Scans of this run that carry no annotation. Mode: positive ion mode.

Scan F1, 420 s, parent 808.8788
[102.0557,6] [117.0791,4] [410.9695,3] [439.0046,8] [441.0040,12] [464.9853,29] [465.9887,10] [466.9833,46] [467.9868,11] [491.9964,7] [493.9944,10] [507.9913,4] [509.9894,6] [787.8661,4] [804.8814,15] [805.8769,100] [806.8798,38] [808.8773,10]

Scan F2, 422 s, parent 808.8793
[102.0554,6] [117.0789,4] [439.0039,8] [441.0038,12] [464.9848,28] [465.9881,10] [466.9826,43] [467.9857,10] [491.9957,7] [493.9938,10] [507.9904,4] [509.9892,6] [524.0048,3] [787.8646,4] [804.8794,15] [805.8750,100] [806.8776,37] [808.8757,10]

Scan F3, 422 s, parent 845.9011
[72.0813,3] [98.0604,27] [115.0868,8] [240.9745,3] [242.9730,3] [250.9939,3] [252.9927,4] [264.8698,5] [276.8869,6] [278.8840,14] [280.8828,5] [292.8815,15] [294.8790,28] [295.8827,3] [296.8772,12] [304.8998,4] [317.8592,3] [332.8578,4] [348.9374,8] [350.9357,4] [406.9428,3] [449.9493,4] [464.0000,4] [479.0301,3] [481.0269,5] [489.9823,4] [505.0090,15] [506.0104,3] [507.0075,27] [508.0097,5] [509.0044,11] [841.9016,6] [842.9079,3] [843.9015,67] [845.8986,100]

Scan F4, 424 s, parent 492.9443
[96.0450,7] [98.0595,5] [110.0718,9] [112.0395,15] [122.0713,11] [124.0505,13] [128.0708,100] [144.0659,9] [225.9502,15] [227.9481,13] [240.9742,21] [242.9715,17] [278.8820,8] [292.8809,23] [294.8790,32] [296.8770,14] [306.8661,7] [317.8758,6] [319.8886,9] [321.8890,21] [323.8875,8] [347.8703,6] [492.9396,8]

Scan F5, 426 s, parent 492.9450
[96.0444,6] [110.0711,6] [112.0394,12] [122.0710,8] [124.0505,8] [128.0707,100] [129.0736,7] [144.0659,8] [225.9491,13] [227.9477,11] [239.9603,4] [240.9727,16] [242.9717,15] [276.8850,3] [278.8820,6] [292.8810,15] [294.8780,26] [296.8770,8] [306.8673,5] [318.8772,4] [319.8886,6] [321.8887,13] [323.8868,6] [347.8697,5] [490.3997,5] [490.9420,4] [492.9420,7]

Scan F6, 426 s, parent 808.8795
[102.0552,9] [117.0787,6] [410.9693,4] [439.0031,9] [440.0058,3] [441.0024,13] [464.9838,34] [465.9877,11] [466.9818,48] [467.9854,11] [491.9954,8] [493.9937,12] [494.9960,3] [507.9899,5] [509.9881,7] [524.0038,3] [787.8639,4] [804.8791,15] [805.8740,100] [806.8767,37] [808.8760,9]

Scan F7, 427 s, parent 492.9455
[96.0450,7] [110.0716,6] [112.0399,12] [122.0718,5] [124.0511,5] [128.0707,100] [129.0737,7] [144.0659,8] [225.9500,12] [227.9470,11] [239.9613,4] [240.9729,15] [242.9715,12] [278.8833,5] [292.8804,10] [294.8792,18] [296.8764,8] [306.8654,5] [319.8872,4] [321.8893,12] [323.8876,5] [347.8705,5] [349.8671,3] [490.3981,4] [490.9422,5] [492.9428,8]

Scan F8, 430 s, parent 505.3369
[96.0567,5] [110.0722,10] [118.0623,5] [124.0872,32] [128.0710,14] [141.1139,9] [167.0931,17] [237.9628,5] [292.8813,13] [294.8789,19] [296.8777,6] [318.8797,5] [472.1623,5] [502.9433,12] [505.3354,100]

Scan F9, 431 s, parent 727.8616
[72.0814,78] [224.9926,7] [240.9739,12] [276.8864,40] [278.8843,40] [292.8808,73] [294.8793,74] [295.8832,7] [296.8771,15] [334.9511,7] [336.9492,7] [362.9699,7] [364.9860,43] [366.9846,39] [390.9661,58] [392.9640,54] [393.9685,7] [394.9616,10] [419.9740,9] [727.8606,100]

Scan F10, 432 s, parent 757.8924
[102.0553,9] [127.0498,10] [236.9912,9] [276.8861,43] [278.8840,60] [280.8830,15] [291.8976,7] [292.8812,29] [293.8933,8] [294.8792,32] [317.8772,7] [319.8745,8] [330.8614,8] [332.8582,8] [335.9599,65] [336.9536,11] [337.9574,86] [338.9592,8] [339.9551,25] [350.9536,7] [374.9341,38] [376.9317,32] [387.9190,10] [389.9173,13] [393.0141,6] [395.0142,8] [418.9941,9] [420.9391,47] [420.9935,14] [422.9369,54] [423.9409,8] [424.9352,10] [462.0027,17] [464.0011,26] [755.8900,23] [757.8887,100]

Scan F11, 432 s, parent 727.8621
[72.0814,61] [220.1331,12] [240.9729,12] [276.8861,58] [278.8846,48] [292.8802,80] [294.8790,96] [296.8759,13] [364.9856,41] [366.9854,31] [390.9655,50] [392.9628,60] [420.9391,9] [727.8611,100]

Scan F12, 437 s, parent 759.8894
[84.0448,6] [127.0505,7] [236.9910,6] [238.9892,5] [276.8857,24] [278.8839,50] [280.8817,19] [292.8809,14] [293.8932,5] [294.8790,20] [296.8770,6] [319.8747,6] [332.8581,7] [335.9597,38] [336.9517,12] [337.9573,85] [338.9582,11] [339.9554,32] [374.9338,17] [376.9316,25] [378.9301,6] [387.9190,6] [389.9153,12] [395.0153,9] [418.9969,6] [420.9396,23] [420.9945,11] [422.9376,42] [423.9413,6] [424.9363,13] [448.0054,6] [462.0025,11] [464.0001,22] [465.9987,10] [757.8892,65] [759.8870,100]

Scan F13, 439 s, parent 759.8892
[127.0503,9] [236.9910,6] [238.9894,5] [276.8854,22] [278.8834,49] [280.8816,18] [292.8807,7] [294.8787,14] [296.8767,5] [319.8743,5] [332.8580,5] [334.9510,5] [335.9593,41] [336.9525,12] [337.9568,92] [338.9580,11] [339.9549,35] [374.9336,9] [376.9312,14] [387.9180,5] [389.9150,11] [395.0144,7] [418.9963,6] [420.9388,17] [420.9940,12] [422.9366,33] [423.9404,5] [424.9349,11] [448.0052,6] [462.0022,10] [463.9999,25] [465.0034,5] [465.9977,9] [755.8902,4] [757.8878,65] [759.8860,100]

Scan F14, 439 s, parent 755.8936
[127.0499,9] [197.9676,4] [236.9910,8] [276.8856,49] [278.8833,51] [280.8810,9] [292.8807,11] [294.8781,10] [317.8768,5] [319.8750,4] [330.8613,6] [332.8580,5] [334.9510,12] [335.9592,100] [336.9565,11] [337.9569,96] [338.9601,8] [339.9547,15] [374.9334,8] [376.9319,6] [387.9181,9] [389.9148,11] [393.0150,7] [395.0146,6] [418.9951,13] [420.9392,31] [420.9931,12] [421.9422,4] [422.9369,29] [424.9346,4] [446.0069,6] [448.0056,6] [462.0025,25] [463.9996,24] [465.9981,5] [755.8897,55]

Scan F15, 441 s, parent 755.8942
[127.0503,9] [197.9675,5] [236.9908,10] [238.9884,4] [276.8859,52] [278.8835,52] [280.8821,8] [292.8810,10] [294.8786,9] [313.0913,4] [317.8757,5] [319.8746,4] [330.8593,5] [332.8583,4] [334.9510,11] [335.9590,100] [336.9548,12] [337.9571,91] [338.9595,10] [339.9553,13] [374.9330,5] [387.9177,10] [389.9153,10] [393.0150,7] [395.0146,6] [418.9962,12] [420.9392,30] [420.9935,10] [421.9420,4] [422.9369,25] [424.9348,5] [446.0075,5] [448.0055,5] [462.0019,24] [464.0004,23] [755.8903,47]

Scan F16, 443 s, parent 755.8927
[127.0505,9] [197.9678,5] [236.9901,9] [276.8856,54] [278.8837,52] [280.8820,11] [292.8809,10] [294.8785,9] [313.0906,4] [317.8761,5] [319.8738,6] [330.8596,6] [332.8576,5] [334.9519,10] [335.9592,100] [336.9575,11] [337.9572,96] [338.9614,10] [339.9557,16] [347.9601,4] [374.9343,5] [387.9175,12] [389.9160,11] [393.0160,7] [395.0144,6] [418.9960,13] [420.9393,29] [420.9945,11] [421.9414,4] [422.9372,29] [424.9355,5] [446.0070,4] [448.0061,5] [462.0021,24] [464.0002,23] [755.8911,49]

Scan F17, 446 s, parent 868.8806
[95.0609,100] [96.0637,7] [112.0875,42] [138.0664,84] [139.0688,8] [157.1087,4] [262.8695,6] [264.8678,12] [266.8661,4] [276.8857,4] [278.8843,5] [292.8818,5] [294.8791,13] [296.8775,4] [420.9392,4] [422.9393,7] [446.9492,5] [502.0096,4] [504.0080,7] [527.9885,13] [529.9866,31] [530.9892,6] [531.9854,12] [864.8843,5] [866.8796,42] [868.8785,57]

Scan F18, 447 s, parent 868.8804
[95.0609,100] [96.0643,5] [112.0871,36] [138.0661,76] [262.8703,5] [264.8672,12] [266.8657,5] [278.8848,5] [294.8784,9] [296.8757,5] [422.9383,6] [446.9496,4] [504.0081,6] [527.9854,11] [529.9865,29] [530.9902,6] [531.9835,11] [864.8847,4] [866.8799,34] [868.8779,48]

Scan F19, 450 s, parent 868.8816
[95.0608,100] [96.0641,6] [112.0872,40] [138.0664,75] [139.0695,8] [165.0763,4] [264.8678,10] [278.8843,5] [292.8808,6] [294.8790,11] [422.9389,5] [446.9475,5] [504.0052,8] [527.9868,15] [529.9855,30] [530.9907,5] [531.9848,12] [866.8804,38] [868.8776,51]

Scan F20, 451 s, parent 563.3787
[184.0735,11] [560.3777,5] [561.3805,2] [563.3765,100]

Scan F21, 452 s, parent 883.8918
[109.0637,5] [110.0715,100] [111.0746,6] [127.0983,5] [153.0770,8] [519.0170,3] [544.9966,4] [881.8901,15] [883.8894,22]

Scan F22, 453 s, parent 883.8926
[109.0636,6] [110.0716,100] [111.0745,6] [127.0982,4] [153.0770,6] [461.9599,3] [519.0181,3] [544.9970,4] [881.8905,15] [883.8901,23]

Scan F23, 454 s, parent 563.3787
[184.0737,11] [294.8796,1] [560.3795,2] [563.3777,100]

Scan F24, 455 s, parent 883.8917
[98.0715,3] [109.0641,6] [110.0717,100] [111.0743,8] [127.0985,5] [153.0774,6] [422.9380,3] [461.9597,4] [544.9968,4] [881.8914,13] [883.8925,21]

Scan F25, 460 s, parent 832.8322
[68.0502,4] [100.0400,3] [112.0402,6] [147.0768,6] [173.0555,30] [174.0885,4] [240.9729,5] [242.9717,5] [278.8841,4] [292.8809,38] [293.8833,5] [294.8790,100] [295.8805,9] [296.8775,42] [297.8778,3] [318.8802,3] [319.8837,4] [321.8905,10] [323.8896,4] [332.8602,4] [345.8704,11] [347.8686,25] [349.8685,7] [493.9390,5] [520.9496,5] [536.9613,7] [538.9594,15] [540.9583,5]

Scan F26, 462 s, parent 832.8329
[112.0401,5] [147.0766,8] [173.0556,35] [200.0665,7] [240.9732,6] [278.8836,7] [292.8814,41] [293.8834,6] [294.8788,100] [295.8800,10] [296.8767,42] [321.8889,11] [332.8582,5] [345.8699,12] [347.8685,23] [349.8677,9] [493.9377,7] [536.9608,8] [538.9594,16] [540.9599,6]

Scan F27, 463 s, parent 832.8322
[68.0509,5] [86.0602,5] [173.0564,36] [174.0870,5] [200.0675,5] [240.9733,6] [242.9714,5] [278.8833,5] [292.8814,41] [293.8822,5] [294.8787,100] [295.8798,10] [296.8767,38] [297.8777,5] [318.8773,6] [319.8751,7] [321.8891,11] [323.8891,6] [345.8701,13] [347.8690,23] [349.8671,11] [493.9392,8] [520.9495,6] [536.9636,7] [538.9611,19] [540.9586,7]

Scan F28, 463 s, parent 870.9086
[100.0767,3] [237.9630,6] [239.9606,4] [316.8808,43] [317.8839,6] [318.8787,100] [319.8820,11] [320.8768,37] [433.9598,31] [434.9624,5] [435.9576,70] [436.9613,10] [437.9567,28] [438.9586,4]

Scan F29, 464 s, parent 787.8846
[102.0554,9] [117.0787,7] [130.0861,6] [144.1023,7] [278.8837,5] [437.0073,17] [439.0060,37] [440.0090,6] [441.0026,16] [462.9860,15] [464.9846,39] [465.9875,7] [466.9825,19] [785.8844,59] [787.8826,100]

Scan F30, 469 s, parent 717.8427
[276.8868,4] [278.8849,10] [292.8811,28] [294.8790,70] [295.8823,7] [296.8772,31] [350.9715,4] [352.9687,9] [354.9667,4] [376.9510,7] [378.9470,19] [380.9444,6] [715.8438,64] [717.8412,100]

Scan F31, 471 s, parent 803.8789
[102.0555,10] [117.0793,7] [130.0864,6] [144.1023,8] [270.9794,3] [292.8810,3] [294.8792,6] [408.9716,6] [410.9699,3] [437.0079,25] [438.0107,4] [439.0056,58] [440.0091,12] [441.0043,24] [442.0077,3] [462.9867,35] [463.9890,7] [464.9850,89] [465.9879,15] [466.9828,34] [467.9858,5] [489.9983,4] [491.9962,7] [493.9954,3] [799.8810,3] [800.8849,3] [801.8785,66] [803.8768,100]

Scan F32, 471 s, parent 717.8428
[72.0818,3] [218.1059,3] [224.9914,2] [226.9885,3] [237.9984,2] [276.8871,2] [278.8838,7] [280.8817,3] [290.8843,2] [292.8811,20] [293.8833,2] [294.8792,49] [295.8827,4] [296.8769,21] [318.9154,3] [350.9700,4] [352.9698,8] [354.9656,3] [366.9841,3] [376.9492,6] [378.9473,14] [380.9462,5] [714.8560,3] [715.8443,69] [717.8412,100]

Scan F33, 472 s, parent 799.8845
[102.0554,17] [117.0794,10] [130.0864,7] [144.1020,11] [268.9800,6] [292.8818,8] [294.8802,8] [406.9736,9] [408.9720,7] [437.0074,70] [438.0097,9] [439.0054,68] [440.0098,7] [441.0046,10] [462.9869,93] [463.9881,16] [464.9849,100] [465.9883,12] [466.9833,19] [490.0000,8] [491.9955,9] [799.8812,54]

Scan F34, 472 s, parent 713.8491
[72.0815,15] [218.1051,8] [224.9912,11] [276.8865,15] [278.8830,20] [292.8813,99] [293.8841,10] [294.8792,100] [295.8826,7] [296.8785,18] [350.9703,16] [352.9684,15] [364.9850,15] [366.9837,21] [376.9500,24] [378.9470,30] [711.8652,8] [713.8516,86]

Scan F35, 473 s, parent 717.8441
[72.0816,6] [218.1053,3] [224.9916,4] [226.9892,3] [276.8855,3] [278.8845,10] [280.8822,5] [292.8813,27] [293.8853,2] [294.8788,59] [295.8829,5] [296.8769,22] [318.9146,3] [347.8686,2] [350.9708,3] [352.9683,9] [354.9661,4] [361.9215,2] [366.9843,6] [368.9810,3] [376.9511,8] [378.9476,16] [379.9507,2] [380.9465,6] [713.8564,3] [714.8576,3] [715.8455,66] [717.8416,100]

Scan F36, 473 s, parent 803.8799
[102.0551,9] [117.0786,8] [130.0868,5] [144.1021,6] [292.8802,3] [294.8784,6] [408.9715,5] [437.0067,21] [438.0117,4] [439.0058,49] [440.0085,8] [441.0037,19] [462.9865,31] [463.9900,5] [464.9841,73] [465.9874,11] [466.9827,31] [467.9851,5] [491.9956,6] [799.8804,4] [800.8824,4] [801.8788,65] [803.8766,100]

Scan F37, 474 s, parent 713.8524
[72.0817,26] [224.9910,15] [276.8851,16] [278.8849,15] [292.8808,94] [294.8788,92] [296.8753,16] [350.9697,16] [352.9681,13] [364.9853,16] [366.9843,37] [376.9494,27] [378.9480,23] [711.8676,15] [713.8521,100]

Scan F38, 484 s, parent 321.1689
[124.0872,41] [321.1670,100]

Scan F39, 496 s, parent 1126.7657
[376.2597,100] [377.2628,22] [394.2704,3] [751.5114,25] [752.5144,12]

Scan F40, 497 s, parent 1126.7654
[376.2597,100] [377.2630,23] [378.2663,3] [394.2706,3] [751.5118,25] [752.5148,12]

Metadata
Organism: Verongula (sponge)
Sample: extract: dichloromethane-methanol (1:1); material: frozen sponge tissue; method: C18 reversed phase, positive ESI, Bruker ImpactII Qq-TOF
Dataset: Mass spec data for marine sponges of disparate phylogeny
